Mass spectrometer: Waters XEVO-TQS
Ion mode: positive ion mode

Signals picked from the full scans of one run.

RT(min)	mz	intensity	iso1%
1.34	361.129	4.9e7	-
1.34	361.257	4.8e7	-
1.34	361.193	4.7e7	-
1.34	361.001	4.7e7	-
1.34	359.657	4.7e7	-
1.34	360.809	4.5e7	-
1.34	305.124	4.4e7	-
1.34	333.671	4.4e7	-
1.34	305.060	4.3e7	-
1.34	360.873	4.2e7	-
1.34	305.252	4.2e7	-
1.34	334.247	4.1e7	-
1.34	360.937	4.0e7	-
1.34	361.385	3.9e7	-
1.34	305.188	3.9e7	-
1.34	304.996	3.8e7	-
1.34	305.316	3.8e7	-
1.34	360.681	3.8e7	-
1.34	334.183	3.8e7	-
1.34	360.745	3.8e7	-
1.34	334.119	3.7e7	-
1.34	304.932	3.7e7	-
1.34	304.612	3.5e7	-
1.34	333.735	3.4e7	-
1.34	333.991	3.4e7	-
1.34	304.676	3.4e7	-
1.34	334.311	3.3e7	-
1.34	333.927	3.3e7	-
1.34	334.055	3.3e7	-
1.34	305.380	3.2e7	-
1.34	333.863	3.2e7	-
1.34	304.740	3.1e7	-
1.34	304.868	3.1e7	-
1.34	304.804	3.1e7	-
1.34	333.799	2.8e7	-
1.34	181.979	2.0e7	-
1.34	182.235	1.7e7	-
1.34	182.043	1.7e7	-
1.34	182.171	1.7e7	-
1.34	181.915	1.6e7	-
1.34	280.866	1.6e7	-
1.34	181.851	1.4e7	-
1.34	181.787	1.3e7	-
1.34	182.299	1.2e7	-
1.34	216.925	1.1e7	-
1.34	217.181	1.0e7	-
1.34	216.861	9.8e6	-
1.34	217.117	9.6e6	-
1.34	217.053	9.2e6	-
1.34	181.659	8.4e6	-
1.39	182.107	1.8e7	-
1.50	180.506	8.0e6	-
1.55	139.991	2.6e7	-
1.55	136.343	1.0e7	-
1.60	135.511	8.1e6	-
1.81	312.101	2.2e7	-
1.92	311.845	2.1e7	-
1.92	312.229	1.9e7	-
1.92	312.357	1.2e7	-
1.92	274.914	1.1e7	-
1.92	149.080	7.9e6	-
1.97	311.973	2.3e7	-
1.97	311.909	2.3e7	-
1.97	312.037	2.3e7	-
1.97	311.781	2.2e7	-
1.97	312.165	2.1e7	-
1.97	311.717	1.8e7	-
1.97	312.293	1.8e7	-
1.97	311.653	1.7e7	-
1.97	311.589	1.6e7	-
1.97	336.807	9.3e6	-
2.02	135.639	2.0e7	-
2.02	140.247	1.3e7	-
2.02	275.042	1.3e7	-
2.02	349.928	8.3e6	-
2.02	149.016	8.0e6	-
2.02	148.952	7.9e6	-
2.08	135.895	2.9e7	-
2.08	136.023	2.9e7	-
2.08	135.767	2.6e7	-
2.08	136.215	2.4e7	-
2.08	121.750	2.2e7	-
2.08	121.622	1.5e7	-
2.08	275.106	1.2e7	-
2.08	346.088	1.2e7	-
2.08	121.558	1.1e7	-
2.08	225.694	1.1e7	-
2.08	274.658	1.0e7	-
2.08	337.127	9.6e6	-
2.08	274.594	9.4e6	-
2.08	275.298	8.0e6	-
2.13	135.959	3.0e7	-
2.13	135.831	2.6e7	-
2.13	121.814	2.4e7	-
2.13	135.703	2.4e7	-
2.13	139.543	1.6e7	-
2.13	346.024	1.3e7	-
2.13	345.768	1.2e7	-
2.13	274.850	1.2e7	-
2.13	157.977	1.2e7	-
